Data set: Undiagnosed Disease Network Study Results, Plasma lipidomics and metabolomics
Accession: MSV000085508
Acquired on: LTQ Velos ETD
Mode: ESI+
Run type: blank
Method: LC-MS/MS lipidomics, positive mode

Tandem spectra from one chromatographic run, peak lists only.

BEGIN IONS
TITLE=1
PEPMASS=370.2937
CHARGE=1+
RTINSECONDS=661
81.0599 9
98.0979 9
122.9753 100
154.0929 32
199.0023 25
217.1350 7
243.1746 7
257.2571 6
284.9445 4
339.2853 10
370.2988 85
END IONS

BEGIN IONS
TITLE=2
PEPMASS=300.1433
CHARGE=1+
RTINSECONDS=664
106.0600 10
107.9415 13
168.0268 5
212.2504 7
215.1332 13
215.9489 11
240.8954 6
242.2144 17
256.7811 4
263.9911 5
272.1555 11
282.2254 34
283.1537 100
END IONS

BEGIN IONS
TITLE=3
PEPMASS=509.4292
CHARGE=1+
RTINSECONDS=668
154.1177 21
356.2818 67
478.3790 18
509.4339 100
END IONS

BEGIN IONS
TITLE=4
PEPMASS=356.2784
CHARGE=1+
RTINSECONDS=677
123.0641 100
140.0759 59
154.1535 12
185.0598 6
199.1407 7
251.1961 5
288.1096 9
297.8930 6
298.8369 5
338.1035 7
END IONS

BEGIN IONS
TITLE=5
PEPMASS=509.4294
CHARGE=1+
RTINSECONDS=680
154.0763 28
356.2496 100
357.2186 5
478.3235 30
491.3077 5
END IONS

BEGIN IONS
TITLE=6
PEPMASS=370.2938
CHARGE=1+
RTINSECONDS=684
95.1042 6
98.1339 10
123.0504 96
154.0711 37
199.0817 28
217.2209 10
243.1709 6
257.2951 5
339.1921 12
370.2888 100
END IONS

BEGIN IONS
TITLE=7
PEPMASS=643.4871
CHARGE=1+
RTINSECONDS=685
215.1260 100
226.2087 49
325.0811 55
327.2357 55
378.1164 52
379.0384 50
END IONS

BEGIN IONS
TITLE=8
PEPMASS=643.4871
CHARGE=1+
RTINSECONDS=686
215.1697 71
429.2916 76
467.2912 31
507.9628 42
557.4010 40
558.1659 54
559.0163 100
561.2081 43
585.0573 44
587.5171 34
625.3891 69
626.4811 98
628.4865 37
633.0895 49
END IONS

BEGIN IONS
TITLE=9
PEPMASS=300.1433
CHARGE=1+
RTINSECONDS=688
87.0721 9
118.0331 11
147.0303 8
200.1024 39
214.0011 16
214.9525 16
215.8934 11
225.1579 14
240.2397 25
241.2956 11
243.1148 12
258.1629 8
272.0270 18
283.2845 100
END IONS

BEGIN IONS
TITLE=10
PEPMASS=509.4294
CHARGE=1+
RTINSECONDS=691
154.1314 30
356.2587 100
357.3041 4
478.4855 30
END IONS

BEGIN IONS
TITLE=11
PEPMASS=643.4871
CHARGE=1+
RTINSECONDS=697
215.2032 26
369.3238 27
507.7601 24
523.9344 19
557.4399 37
558.2374 21
558.9888 20
561.0174 25
583.5821 26
585.0942 39
599.1825 20
625.4701 55
626.4563 100
634.9741 57
END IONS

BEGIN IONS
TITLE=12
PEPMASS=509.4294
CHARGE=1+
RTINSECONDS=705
154.0121 23
356.1884 100
478.2942 26
END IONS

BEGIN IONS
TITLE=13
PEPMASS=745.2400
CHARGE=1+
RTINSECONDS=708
472.3479 10
545.0878 12
580.8740 13
602.4464 25
629.2047 20
660.8918 20
662.9406 31
683.0090 9
687.2727 17
688.0133 16
710.6027 14
716.3323 14
727.4818 100
728.4822 22
END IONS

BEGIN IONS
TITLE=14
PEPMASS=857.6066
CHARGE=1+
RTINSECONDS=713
255.1714 30
643.4447 78
669.3895 46
772.5261 98
774.5620 46
775.5731 50
795.6291 51
796.6649 46
797.4866 41
798.1346 35
799.3915 100
821.1349 63
839.5704 54
848.8767 25
END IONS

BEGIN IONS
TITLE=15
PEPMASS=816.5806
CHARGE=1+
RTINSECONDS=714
101.0593 10
111.0437 25
129.0543 24
197.1169 9
215.1272 58
327.2520 100
429.2473 27
541.3716 22
END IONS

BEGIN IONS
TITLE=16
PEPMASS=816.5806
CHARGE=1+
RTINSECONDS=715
327.2239 41
429.2236 9
541.3359 64
557.2270 40
559.3004 6
651.3227 7
669.3262 34
687.3602 19
798.7842 20
799.5323 100
END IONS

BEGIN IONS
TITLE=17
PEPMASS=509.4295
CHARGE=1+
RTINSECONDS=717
154.0735 30
356.2284 100
357.3140 6
459.9621 9
478.3566 26
END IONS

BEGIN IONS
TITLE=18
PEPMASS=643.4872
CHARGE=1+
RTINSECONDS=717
215.1286 100
323.2660 46
325.0489 38
452.7868 53
553.3834 36
584.3323 46
597.3954 55
607.7551 36
END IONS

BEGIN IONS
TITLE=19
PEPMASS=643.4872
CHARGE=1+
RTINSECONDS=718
255.2544 45
261.1836 31
429.2965 41
501.0007 33
506.8786 27
525.2214 32
557.3923 32
558.9037 30
560.9846 40
583.3578 65
585.0036 30
585.8904 55
625.1908 100
626.4626 81
END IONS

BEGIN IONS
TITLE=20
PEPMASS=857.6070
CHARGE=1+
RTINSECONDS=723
429.2726 42
439.2649 52
663.8907 54
772.1829 77
772.9431 94
775.0519 38
797.6387 100
798.9701 61
799.7674 46
812.7050 40
831.8669 40
835.8060 54
838.7552 76
839.7359 78
END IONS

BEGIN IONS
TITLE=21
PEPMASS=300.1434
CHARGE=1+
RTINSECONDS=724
83.0925 5
143.1703 8
161.0840 12
172.1657 15
199.0770 14
215.1228 11
240.8757 6
242.1653 20
243.0877 5
254.2494 7
268.2473 8
272.3224 15
282.3380 41
283.1887 100
END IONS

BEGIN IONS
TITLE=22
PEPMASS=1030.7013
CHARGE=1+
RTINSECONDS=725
101.0593 13
111.0437 32
129.0544 26
179.1065 5
197.1171 16
215.1274 88
283.1898 8
327.2523 100
411.2367 6
429.2476 54
541.3719 33
557.2945 7
643.3682 7
755.4929 9
END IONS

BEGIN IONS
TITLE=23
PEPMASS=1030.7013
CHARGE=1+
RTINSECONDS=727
327.2195 33
429.2298 21
541.3112 69
557.2254 26
643.3132 18
669.3989 10
753.3818 6
755.4390 100
771.3657 58
773.4495 8
865.3635 21
883.4346 47
901.3841 7
1013.5366 41
END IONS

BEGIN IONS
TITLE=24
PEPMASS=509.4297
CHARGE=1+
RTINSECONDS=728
154.0624 31
356.2355 100
478.4448 22
END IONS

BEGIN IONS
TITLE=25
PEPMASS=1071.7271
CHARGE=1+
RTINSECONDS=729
327.3836 30
557.4465 35
669.4588 22
755.5148 31
771.2466 21
883.5330 39
900.7479 32
935.9505 21
955.5276 33
978.4430 33
986.6740 100
990.8138 22
1013.8011 25
1053.4500 34
END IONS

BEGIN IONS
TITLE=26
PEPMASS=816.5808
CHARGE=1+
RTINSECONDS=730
101.0593 11
111.0437 26
129.0544 23
197.1170 9
215.1273 59
327.2521 100
429.2474 28
541.3718 21
END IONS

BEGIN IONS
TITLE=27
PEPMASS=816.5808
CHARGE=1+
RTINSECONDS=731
327.1790 29
429.2581 8
541.3061 56
557.1966 31
559.3426 5
651.2389 6
669.4209 28
687.3227 12
797.9385 5
799.4214 100
END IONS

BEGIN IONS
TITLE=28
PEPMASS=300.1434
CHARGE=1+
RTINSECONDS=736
80.9373 28
107.8524 18
170.8987 15
182.0565 13
199.8860 18
213.9257 17
218.0074 19
240.1580 20
242.0536 24
242.8332 19
257.0054 35
270.1237 15
282.2498 100
283.1089 70
END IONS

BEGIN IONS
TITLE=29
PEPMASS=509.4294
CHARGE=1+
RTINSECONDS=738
154.0472 31
356.2274 100
478.3320 23
END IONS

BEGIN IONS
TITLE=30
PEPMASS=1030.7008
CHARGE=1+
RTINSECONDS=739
101.0593 15
111.0437 37
129.0543 32
179.1059 6
197.1169 17
215.1273 89
283.1895 9
327.2521 100
411.2357 6
429.2474 52
541.3718 31
557.2950 6
643.3650 7
755.4911 7
END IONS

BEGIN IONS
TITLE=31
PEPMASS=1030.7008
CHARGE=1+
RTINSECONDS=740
327.2158 34
429.3121 20
541.3201 65
557.2561 28
643.3879 16
669.3994 11
755.4558 100
771.3126 60
773.4299 9
865.5724 18
883.4596 44
901.5188 6
1013.0986 8
1013.7143 42
END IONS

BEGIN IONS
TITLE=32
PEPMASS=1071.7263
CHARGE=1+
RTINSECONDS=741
327.0765 31
569.8311 19
751.2997 24
912.4689 16
935.8243 18
954.3535 46
955.6808 21
986.8184 100
988.1860 28
1011.7038 39
1013.6232 40
1033.1802 18
1033.8251 16
1071.7217 66
END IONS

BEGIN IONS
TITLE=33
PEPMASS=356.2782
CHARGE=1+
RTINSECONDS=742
98.1310 9
123.0322 100
140.1196 73
154.0697 21
199.1434 15
226.0030 5
266.8213 6
282.3098 7
297.1363 10
297.7509 8
298.9089 11
300.2135 8
311.3265 5
338.8570 8
END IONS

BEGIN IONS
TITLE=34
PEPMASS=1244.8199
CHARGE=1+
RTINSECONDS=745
101.0593 14
111.0436 41
129.0543 30
179.1061 8
197.1169 17
215.1272 100
283.1891 12
327.2520 81
411.2366 10
429.2473 62
541.3718 29
557.2939 8
643.3661 13
755.4918 11
END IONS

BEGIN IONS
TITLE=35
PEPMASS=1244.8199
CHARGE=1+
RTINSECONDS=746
327.1332 23
429.1195 20
541.2469 50
557.1905 17
643.2520 28
755.3648 93
771.3021 39
857.3544 23
883.3375 25
969.4696 100
985.3538 44
1079.4592 22
1097.5458 36
1227.7091 19
END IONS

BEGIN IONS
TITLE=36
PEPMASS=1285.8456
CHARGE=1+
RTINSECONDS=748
327.1438 100
755.5405 17
771.2878 38
915.0876 29
969.5641 31
985.3652 39
1078.9758 14
1149.4806 24
1175.2312 37
1200.5084 16
1222.9481 22
1241.8926 19
1243.0193 50
1267.4797 23
END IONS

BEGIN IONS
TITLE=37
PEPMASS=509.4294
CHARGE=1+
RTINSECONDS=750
154.0615 26
356.2698 100
478.3297 22
END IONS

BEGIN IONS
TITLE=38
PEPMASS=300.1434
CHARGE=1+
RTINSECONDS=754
106.0959 12
153.0595 11
159.0512 27
178.9532 9
199.1174 10
200.1053 9
240.1100 15
241.1376 33
242.1019 47
255.9656 8
258.0597 28
261.8775 12
268.3007 9
282.8853 100
END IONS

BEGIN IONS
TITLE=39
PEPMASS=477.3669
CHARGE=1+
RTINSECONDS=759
285.2668 14
336.1489 10
358.2726 18
392.8815 30
395.1656 11
401.0648 9
416.9640 25
418.3117 13
419.0885 32
433.9927 11
441.6651 15
449.4406 10
459.1698 28
460.2568 100
END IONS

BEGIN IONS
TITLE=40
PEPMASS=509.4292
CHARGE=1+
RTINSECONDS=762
154.0788 25
356.2729 100
357.3412 5
478.3712 35
491.3344 6
492.4113 4
END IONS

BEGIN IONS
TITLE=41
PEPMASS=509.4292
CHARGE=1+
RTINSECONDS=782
154.0486 31
356.2295 100
357.2684 5
478.3097 34
479.3701 6
492.4267 7
END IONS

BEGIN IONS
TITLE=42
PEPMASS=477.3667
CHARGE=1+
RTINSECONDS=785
169.2063 13
356.3750 14
359.0726 11
377.2333 24
390.8356 17
391.8112 19
392.9478 14
418.8633 36
420.1039 29
432.8369 17
441.1932 11
442.1147 18
460.3520 100
468.8618 20
END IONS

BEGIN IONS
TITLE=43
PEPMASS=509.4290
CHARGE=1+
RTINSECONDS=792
154.1624 33
356.2451 100
478.3053 29
479.4067 4
END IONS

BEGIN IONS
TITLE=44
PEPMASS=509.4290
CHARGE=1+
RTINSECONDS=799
154.0405 27
356.1661 100
478.2617 23
492.4119 7
END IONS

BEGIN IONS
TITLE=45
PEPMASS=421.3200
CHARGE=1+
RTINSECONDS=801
72.0964 9
85.0465 39
86.0924 18
127.0439 100
128.0379 77
128.9873 21
148.9193 30
150.0581 20
150.9481 20
275.1201 41
276.1564 99
277.0963 100
294.2221 30
295.1335 51
END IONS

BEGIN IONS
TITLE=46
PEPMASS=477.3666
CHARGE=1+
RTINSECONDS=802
196.9350 21
225.0079 9
240.2627 10
337.2473 18
361.0314 8
363.3515 11
370.7880 8
377.3947 18
391.8135 25
392.8276 14
417.3621 27
459.3887 100
460.3096 27
469.1720 23
END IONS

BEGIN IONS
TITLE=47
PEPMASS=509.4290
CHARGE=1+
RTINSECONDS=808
154.1016 26
356.2941 100
357.3596 5
478.3417 26
END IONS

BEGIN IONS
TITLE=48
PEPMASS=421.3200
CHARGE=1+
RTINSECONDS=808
128.9528 18
146.9818 13
149.0229 100
150.0262 84
151.0275 29
196.7991 5
204.9403 8
278.2960 5
279.0291 5
284.9883 5
291.3018 5
321.1422 31
336.8632 7
421.3247 14
END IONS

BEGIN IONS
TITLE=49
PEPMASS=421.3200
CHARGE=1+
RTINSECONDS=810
85.0757 39
127.0664 93
128.0370 61
129.0432 19
148.9871 41
149.9996 25
151.0799 14
275.0971 41
276.1690 94
277.1682 100
293.1581 8
294.1910 24
295.2822 36
403.4127 5
END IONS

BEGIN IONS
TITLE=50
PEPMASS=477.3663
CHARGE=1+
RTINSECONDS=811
205.1810 17
334.8528 15
337.1418 73
342.0783 14
356.7633 42
358.9795 16
391.8393 22
392.8787 20
416.9516 64
418.4319 28
419.3086 58
459.8789 100
461.5066 24
469.0478 26
END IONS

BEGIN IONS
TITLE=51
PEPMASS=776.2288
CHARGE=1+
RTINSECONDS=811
147.0651 5
149.0449 11
223.0632 21
225.0419 7
266.9981 18
281.0504 30
285.0086 22
299.0609 12
341.0170 36
355.0687 100
359.0282 17
371.0968 5
415.0345 5
429.0867 6
END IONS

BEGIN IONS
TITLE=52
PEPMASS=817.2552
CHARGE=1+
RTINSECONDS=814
327.2800 19
328.2854 12
541.4411 29
542.2928 33
557.2943 16
558.3868 30
669.2373 13
670.3265 17
688.3739 14
731.9254 10
757.2638 7
798.5092 12
799.5795 79
800.5287 100
END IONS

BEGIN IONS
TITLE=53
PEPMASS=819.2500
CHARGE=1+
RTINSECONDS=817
375.0292 31
541.0171 72
543.0905 26
701.2562 50
703.0380 44
733.7809 39
734.9005 45
737.0558 27
758.9445 58
759.6598 29
760.7081 65
761.3700 28
801.7130 89
802.5339 100
END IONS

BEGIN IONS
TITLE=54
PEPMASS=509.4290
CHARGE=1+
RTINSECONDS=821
154.0572 33
356.2522 100
357.3514 6
478.3562 28
END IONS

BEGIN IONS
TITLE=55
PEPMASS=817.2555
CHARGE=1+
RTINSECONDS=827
328.2762 19
541.4282 46
542.2939 67
557.2227 23
558.3739 18
652.5328 22
670.3322 25
688.4513 14
697.6785 10
734.7103 12
757.2191 21
759.0762 12
799.4045 53
800.4633 100
END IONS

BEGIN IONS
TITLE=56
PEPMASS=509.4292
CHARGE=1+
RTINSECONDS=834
154.0941 25
356.2479 100
357.3130 8
478.3437 33
479.3890 4
END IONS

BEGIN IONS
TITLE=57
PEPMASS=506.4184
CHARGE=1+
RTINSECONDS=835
419.2511 100
420.8405 5
445.9943 5
488.4027 16
489.4296 10
END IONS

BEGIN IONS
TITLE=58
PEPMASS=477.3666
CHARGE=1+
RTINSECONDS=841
226.2100 18
240.9605 16
337.0925 100
391.8582 80
392.7246 15
416.9876 21
417.8526 12
419.0022 14
434.3850 15
451.1113 22
459.1511 32
460.2268 61
469.4625 19
470.9330 21
END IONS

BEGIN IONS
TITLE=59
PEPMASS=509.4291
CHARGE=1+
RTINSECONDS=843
154.0999 22
356.2864 70
478.3626 18
479.4481 3
509.4269 100
END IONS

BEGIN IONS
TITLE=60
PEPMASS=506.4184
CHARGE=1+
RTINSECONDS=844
419.2315 100
420.9695 12
421.8053 6
448.0770 4
448.9244 9
461.9036 6
463.0885 5
470.9752 7
488.4749 39
489.4277 10
END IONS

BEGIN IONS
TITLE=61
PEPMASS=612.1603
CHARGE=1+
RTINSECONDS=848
207.0333 6
223.0634 52
225.0421 9
226.8512 5
267.0015 7
281.0501 56
299.0611 29
340.0386 4
355.0692 100
449.9445 5
479.9020 5
497.8404 5
534.4994 5
587.5134 5
END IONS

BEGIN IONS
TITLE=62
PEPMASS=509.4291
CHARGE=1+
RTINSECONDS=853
154.0713 29
356.2314 100
478.3493 35
END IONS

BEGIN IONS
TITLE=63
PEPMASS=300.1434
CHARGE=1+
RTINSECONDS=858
106.0005 30
123.0433 26
151.1435 16
185.0502 21
215.1293 18
240.2012 60
240.9354 26
242.1749 47
243.7278 63
254.0683 37
258.2679 31
258.9409 32
282.1872 59
283.2407 100
END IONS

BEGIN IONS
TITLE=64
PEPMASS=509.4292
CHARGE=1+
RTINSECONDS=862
123.0706 4
154.0573 25
356.2524 100
357.3084 7
478.3925 30
END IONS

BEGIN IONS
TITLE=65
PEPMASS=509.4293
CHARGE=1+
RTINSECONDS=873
154.0494 30
356.2127 100
357.2304 6
449.0948 5
478.3430 34
END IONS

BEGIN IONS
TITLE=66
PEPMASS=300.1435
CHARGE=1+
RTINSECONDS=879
101.1205 13
108.0140 29
170.1441 39
183.9755 17
199.1273 38
201.0901 17
240.1671 50
241.2279 15
242.0516 32
245.9536 25
252.3011 14
257.0777 16
282.1906 27
283.2200 100
END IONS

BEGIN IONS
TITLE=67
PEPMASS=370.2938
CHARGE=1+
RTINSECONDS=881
95.0669 10
123.0387 100
135.0693 4
154.1380 35
161.1330 4
199.1148 25
217.1130 12
243.1706 6
259.2280 4
339.3107 8
END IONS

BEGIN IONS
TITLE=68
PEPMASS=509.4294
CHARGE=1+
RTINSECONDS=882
154.0855 27
356.2766 100
357.2057 5
478.3874 23
END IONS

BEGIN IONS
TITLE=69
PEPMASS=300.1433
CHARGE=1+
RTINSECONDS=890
107.9443 25
137.0985 25
199.0618 70
202.9115 19
203.9922 24
207.0883 20
214.8680 40
240.9457 100
258.1837 34
262.9377 26
264.3030 29
271.9396 16
282.1082 23
283.1985 48
END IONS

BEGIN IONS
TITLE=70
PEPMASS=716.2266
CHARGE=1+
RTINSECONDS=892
147.0648 5
149.0443 11
221.0838 6
223.0628 14
225.0421 6
237.0787 63
266.9984 17
281.0505 27
285.0086 17
299.0600 13
341.0168 50
355.0686 100
359.0273 25
429.0874 16
END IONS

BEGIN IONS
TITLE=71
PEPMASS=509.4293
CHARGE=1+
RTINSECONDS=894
154.0688 30
356.2894 100
357.2267 8
478.3714 31
END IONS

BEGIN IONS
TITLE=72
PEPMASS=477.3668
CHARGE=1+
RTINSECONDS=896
285.3286 20
310.2326 49
337.1301 28
353.3091 15
356.9387 15
380.2365 15
391.7158 22
392.9240 26
417.0157 30
419.5002 33
433.1806 26
441.0396 24
459.3093 42
460.1898 100
END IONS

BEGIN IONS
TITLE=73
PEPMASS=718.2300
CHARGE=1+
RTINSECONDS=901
357.0704 23
429.0516 45
430.1147 38
431.0839 79
445.0894 17
446.2057 24
447.1783 33
632.7347 27
633.7826 17
657.9899 14
661.2366 17
669.0437 100
682.7177 35
683.3349 60
END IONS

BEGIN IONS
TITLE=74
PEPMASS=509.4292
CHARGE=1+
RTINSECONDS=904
154.0661 31
356.2232 100
357.1924 5
478.3097 30
END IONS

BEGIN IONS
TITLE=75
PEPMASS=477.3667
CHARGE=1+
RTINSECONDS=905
337.2844 32
357.2471 15
358.2864 17
359.2116 20
361.0215 27
391.9269 14
392.9647 41
417.2342 25
419.1224 39
421.3751 16
441.3432 44
459.2339 80
460.3261 100
461.3766 17
END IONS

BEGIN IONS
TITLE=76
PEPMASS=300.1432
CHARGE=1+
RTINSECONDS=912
163.0938 11
200.0932 19
213.9359 13
226.1433 14
230.8865 9
237.1462 16
240.0145 13
240.9707 15
241.9381 100
264.1435 48
271.1863 12
281.1270 34
282.1249 43
283.1380 80
END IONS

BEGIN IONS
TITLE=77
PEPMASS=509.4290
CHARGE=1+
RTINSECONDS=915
154.0198 27
356.1987 100
357.1509 4
478.3123 34
END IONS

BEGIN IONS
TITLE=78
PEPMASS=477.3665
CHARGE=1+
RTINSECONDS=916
105.0243 11
123.1310 14
225.1703 12
285.2538 11
337.1223 45
340.8108 20
358.2193 21
359.1879 19
417.1293 19
418.7987 25
442.0591 15
449.3344 14
459.4381 41
460.3041 100
END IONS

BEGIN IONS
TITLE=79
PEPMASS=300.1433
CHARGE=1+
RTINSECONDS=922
88.0530 41
97.0315 21
108.0048 53
168.0852 19
200.0864 17
213.9322 44
225.9452 27
240.1665 27
241.9402 33
254.2065 38
270.0360 28
272.3281 43
282.1941 100
283.1183 64
END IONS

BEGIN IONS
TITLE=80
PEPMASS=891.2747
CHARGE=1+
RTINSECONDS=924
473.0482 41
634.9971 26
656.2246 33
669.8046 27
753.5577 23
802.6597 25
805.6052 30
806.8579 28
809.6204 45
824.0619 64
827.6067 100
829.8264 76
831.5422 76
832.7199 42
END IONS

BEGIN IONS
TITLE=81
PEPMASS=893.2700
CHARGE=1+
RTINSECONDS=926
367.3336 56
776.0374 19
808.5148 75
813.1706 19
816.8416 32
831.7112 21
833.3582 54
834.5934 48
835.8699 51
848.7589 100
857.4263 42
862.6470 31
874.7408 47
875.5964 63
END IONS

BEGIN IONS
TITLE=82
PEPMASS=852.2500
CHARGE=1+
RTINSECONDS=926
281.1207 14
355.0158 68
356.0628 31
357.1100 43
371.0672 17
373.0789 13
431.0209 13
445.0052 12
447.0695 13
502.9726 14
505.1355 18
579.1362 14
816.5078 32
817.2239 100
END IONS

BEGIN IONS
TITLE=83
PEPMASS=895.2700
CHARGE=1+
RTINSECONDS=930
185.1446 14
199.0958 15
375.1852 17
725.2440 16
778.8969 39
810.2450 100
817.2338 24
832.6398 38
834.9540 27
836.6648 44
841.4050 17
849.7073 18
851.5966 61
877.4773 67
END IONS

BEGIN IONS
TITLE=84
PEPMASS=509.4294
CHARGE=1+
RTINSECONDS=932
154.0458 31
356.2157 100
357.2036 4
478.3456 26
END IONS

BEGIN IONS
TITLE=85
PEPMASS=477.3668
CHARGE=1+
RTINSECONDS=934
133.0079 10
310.3119 26
337.2007 23
356.3500 22
357.2371 15
360.9610 17
391.6804 17
392.7206 51
394.7411 10
417.0497 26
418.9945 16
433.5067 20
459.2050 57
460.2141 100
END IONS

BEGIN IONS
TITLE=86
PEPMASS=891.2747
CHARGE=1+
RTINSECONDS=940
276.9299 18
508.5885 21
717.3759 20
745.4879 44
754.9868 47
805.4174 37
806.4282 100
809.1196 38
810.5391 20
829.8170 46
830.7850 20
833.2719 61
834.1965 26
855.3250 34
END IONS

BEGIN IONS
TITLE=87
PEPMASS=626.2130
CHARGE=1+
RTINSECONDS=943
220.9988 9
280.9414 30
297.0562 16
298.9690 4
313.0532 7
429.0543 24
444.9239 41
518.1989 7
518.9985 100
608.3655 5
609.1674 11
END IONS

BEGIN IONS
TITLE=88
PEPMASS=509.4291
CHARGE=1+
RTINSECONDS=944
154.0728 29
356.2166 100
357.2650 5
478.3982 25
END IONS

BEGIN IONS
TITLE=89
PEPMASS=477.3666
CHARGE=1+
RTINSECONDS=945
123.0384 18
360.9814 18
392.0179 24
392.8969 34
398.4109 14
416.8429 34
418.4912 38
419.3432 27
420.3187 22
441.8013 14
442.4420 16
459.4529 52
460.3157 100
477.3610 73
END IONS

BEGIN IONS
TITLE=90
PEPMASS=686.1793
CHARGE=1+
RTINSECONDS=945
207.0319 8
223.0634 53
225.0425 12
266.9985 12
281.0506 55
285.0091 13
297.0818 6
299.0609 25
341.0172 16
355.0690 100
359.0279 7
371.1008 5
429.0879 16
END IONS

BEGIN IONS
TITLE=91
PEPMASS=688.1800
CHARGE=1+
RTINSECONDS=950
223.0631 90
224.0634 21
225.0494 28
281.0505 70
282.0516 28
283.0471 42
299.0596 31
301.0585 23
341.0164 17
343.0149 16
355.0688 94
356.0691 62
357.0668 100
431.0861 23
END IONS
